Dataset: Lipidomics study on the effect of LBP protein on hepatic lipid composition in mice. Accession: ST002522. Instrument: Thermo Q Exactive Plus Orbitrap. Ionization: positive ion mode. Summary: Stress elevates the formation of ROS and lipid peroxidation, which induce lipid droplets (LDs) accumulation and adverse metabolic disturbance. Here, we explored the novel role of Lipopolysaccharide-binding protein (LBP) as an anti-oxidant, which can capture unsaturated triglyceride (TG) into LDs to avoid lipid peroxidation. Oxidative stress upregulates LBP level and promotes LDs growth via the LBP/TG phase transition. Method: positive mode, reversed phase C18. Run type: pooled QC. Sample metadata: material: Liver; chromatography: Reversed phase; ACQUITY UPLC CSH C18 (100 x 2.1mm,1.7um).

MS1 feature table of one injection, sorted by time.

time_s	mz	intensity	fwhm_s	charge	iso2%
907	213.1648	2.0e6	5	-	-
907	553.4991	1.4e6	7	1	-
907	552.4923	1.4e6	8	-	-
907	201.1647	1.3e6	7	-	-
907	597.4911	1.0e6	13	1	-
907	793.6354	7.5e5	28	1	-
907	882.7222	6.8e5	9	-	-
907	227.1807	6.0e5	5	-	-
909	1515.0115	6.7e6	7	1	46
909	652.6637	6.1e6	7	1	9
909	647.5070	2.7e6	7	1	-
909	862.7536	2.7e6	8	1	-
909	1464.9962	2.3e6	13	-	-
909	762.6643	1.9e6	24	1	-
909	1519.9639	1.8e6	7	1	60
909	867.7079	1.7e6	8	-	-
909	1497.9844	1.7e6	5	1	42
909	914.7272	1.5e6	11	1	-
909	600.5088	1.4e6	8	-	-
909	869.6669	1.4e6	11	1	-
909	819.6499	1.2e6	18	1	-
909	1541.9441	5.4e5	7	1	-
909	832.7060	4.6e5	12	-	-
910	1082.3239	8.1e6	5	1	82
910	1081.3131	4.9e6	7	-	-
910	724.6485	3.7e6	5	1	12
910	264.0711	2.5e6	5	2	-
910	263.8215	2.5e6	5	-	-
910	263.5715	2.5e6	5	-	-
910	1096.3269	2.0e6	7	1	55
910	264.3210	1.6e6	5	-	-
910	729.6040	1.4e6	5	1	-
910	1056.4339	1.4e6	5	-	-
910	1592.4465	1.2e6	5	-	-
910	263.5806	1.2e6	5	-	-
910	264.0801	1.2e6	5	-	-
910	263.8305	1.2e6	5	-	-
910	1095.3312	1.1e6	7	-	-
910	888.7125	9.2e5	9	1	-
910	1040.2782	7.7e5	5	-	-
911	848.7525	3.4e6	5	1	-
911	870.7336	2.9e6	5	1	27
911	830.7405	9.0e5	5	-	-
911	893.6684	3.4e5	24	-	-
913	1000.8059	7.9e6	7	1	20
913	993.7056	3.3e6	5	1	24
913	819.5989	2.7e6	5	1	-
913	750.6644	2.4e6	8	1	-
913	1056.8706	1.3e6	7	1	-
913	944.7460	9.4e5	12	-	-
913	778.6945	8.8e5	7	1	-
913	755.6200	8.7e5	7	1	-
913	661.4687	5.9e5	6	-	-
913	950.8780	4.5e5	8	-	-
913	874.7293	4.3e5	5	-	-
913	835.5725	4.2e5	12	-	-
914	664.6642	4.4e6	6	1	-
914	1003.7477	2.4e6	6	1	21
914	687.6497	9.4e5	6	-	-
914	909.6973	3.5e5	6	-	-
914	845.6153	3.3e5	14	-	-
914	883.6817	3.3e5	11	-	-
915	888.7689	4.3e6	19	1	-
915	893.7263	2.9e6	14	1	-
915	970.7609	1.6e6	8	1	-
915	630.6222	1.3e6	6	1	-
915	975.7168	8.9e5	7	1	-
915	958.8529	5.1e5	11	-	-
915	1541.0278	3.6e5	7	1	-
915	781.6359	3.4e5	6	-	-
917	971.7147	2.9e6	6	1	-
917	839.7002	1.4e6	23	-	-
917	895.6824	1.3e6	16	1	-
917	920.7473	8.3e5	6	-	-
917	1021.7307	7.2e5	6	-	-
917	924.7736	3.4e5	16	-	-
918	604.6063	3.1e6	7	1	-
918	897.7558	2.6e6	11	1	16
918	921.6983	2.0e6	12	1	19
918	1016.7757	1.8e6	6	1	-
918	522.5637	1.2e6	6	-	-
918	845.6662	1.2e6	12	-	-
918	1419.9355	8.3e5	8	1	39
918	1044.8057	5.2e5	6	-	-
918	937.6730	3.3e5	11	1	-
920	1491.0127	5.6e6	8	1	-
920	1414.9814	2.0e6	9	1	40
920	1495.9644	2.0e6	6	1	44
920	1397.9542	6.1e5	9	1	34
920	547.4748	6.1e5	12	1	-
920	887.7581	5.6e5	14	-	-
920	649.5213	3.5e5	25	-	-
921	1000.8045	1.0e7	6	1	22
921	1445.9504	7.8e6	6	1	46
921	920.8287	2.9e6	10	1	20
921	623.5069	2.0e6	9	1	-
921	937.8267	1.2e6	11	1	-
921	913.7517	9.3e5	5	-	-
921	882.7807	7.6e5	10	-	-
921	1014.8047	6.1e5	6	-	-
921	962.8832	5.2e5	11	1	-
921	1008.7910	3.6e5	5	-	-
922	1423.9694	7.3e6	8	1	40
922	788.6799	5.9e6	9	1	-
922	369.3531	4.1e6	6	1	-
922	914.7840	3.3e6	21	1	-
922	1042.8551	1.8e6	8	1	-
922	1056.8700	1.5e6	8	1	31
922	1026.8219	1.4e6	5	1	-
922	680.6018	1.2e6	5	-	-
922	980.7654	1.1e6	12	1	-
922	867.7855	9.2e5	6	1	-
922	1156.8940	8.1e5	5	-	-
922	963.7331	6.6e5	5	1	-
922	1013.8026	4.3e5	9	-	-
922	780.5571	4.3e5	11	-	-
922	897.6933	3.8e5	8	-	-
922	1025.8067	3.5e5	9	-	-
923	892.7993	1.0e7	9	1	21
923	940.7428	7.0e6	6	1	-
923	998.7908	6.5e6	6	1	-
923	857.7641	9.5e5	10	1	-
923	249.1860	8.8e5	8	-	-
923	782.5730	7.7e5	19	-	-
923	883.7819	7.3e5	8	1	-
923	696.6541	7.2e5	5	-	-
923	976.8940	5.4e5	10	-	-
923	889.7169	5.1e5	11	-	-
923	875.7714	4.9e5	7	-	-
923	784.5872	3.7e5	16	-	-
923	313.2387	3.5e5	78	-	-
925	882.7365	7.7e6	6	1	34
925	864.7116	6.7e6	8	1	-
925	826.6959	1.2e6	8	1	-
925	946.8442	1.0e6	12	1	-
925	906.7776	9.3e5	12	-	-
925	758.5728	8.6e5	17	1	-
925	362.4914	6.5e5	7	-	-
925	844.7304	5.0e5	12	-	-
925	925.7918	4.8e5	10	1	-
925	1509.0519	4.4e5	7	-	-
925	960.7681	3.8e5	10	-	-
926	908.7952	9.6e6	10	1	23
926	1496.0438	7.7e6	13	1	18
926	934.8101	3.3e6	10	1	-
926	366.7472	2.4e6	7	2	-
926	617.5170	2.2e6	8	1	-
926	366.9980	2.1e6	6	-	-
926	337.2750	2.0e6	8	1	-
926	1551.1063	1.6e6	6	1	47
926	1012.8409	1.5e6	8	1	-
926	1467.7967	1.2e6	6	-	-
926	366.7620	1.1e6	7	2	-
926	1537.0902	1.1e6	6	1	41
926	1468.2318	1.0e6	7	-	-
926	367.0128	9.6e5	6	-	-
926	850.5030	8.4e5	10	-	-
926	833.4769	7.9e5	6	-	-
926	362.7421	6.2e5	8	-	-
926	734.6692	6.1e5	11	-	-
926	806.5727	5.7e5	21	1	-
926	853.7141	5.4e5	11	-	-
926	876.7700	5.1e5	8	-	-
926	952.8132	4.6e5	12	-	-
926	229.1824	3.8e5	18	-	-
926	993.8945	3.8e5	8	-	-
926	987.8301	3.7e5	10	-	-
926	368.2382	3.5e5	7	-	-
926	235.6928	3.4e5	15	-	-
927	862.7517	1.4e6	11	-	-
927	1487.9380	1.2e6	8	1	51
927	1026.8560	9.5e5	8	-	-
927	760.5879	8.8e5	15	-	-
927	748.7212	6.5e5	5	-	-
927	612.1860	5.6e5	51	-	-
927	256.2645	5.4e5	36	-	-
927	852.8053	5.0e5	28	-	-
927	217.1079	5.0e5	36	-	-
927	880.8368	4.4e5	21	-	-
927	1571.0605	4.3e5	6	-	-
927	235.9370	4.0e5	13	-	-
927	960.8145	3.7e5	7	-	-
927	598.4947	3.3e5	10	-	-
928	738.6642	9.2e6	7	1	13
928	1020.8062	7.0e6	6	1	26
928	912.7682	4.6e6	7	1	-
928	776.6797	2.1e6	7	1	-
928	712.6486	1.2e6	8	1	-
928	1062.8540	1.0e6	5	-	-
928	858.7218	9.1e5	6	1	-
928	666.6796	6.8e5	8	-	-
928	248.1900	6.6e5	5	-	-
928	928.7432	6.6e5	14	1	-
928	1076.8694	6.5e5	6	1	-
928	786.6044	6.5e5	19	-	-
928	277.2174	5.1e5	97	-	-
928	810.6045	5.0e5	22	1	-
928	210.1344	4.1e5	22	-	-
929	966.8148	3.5e6	6	1	-
929	301.5429	2.1e6	18	-	-
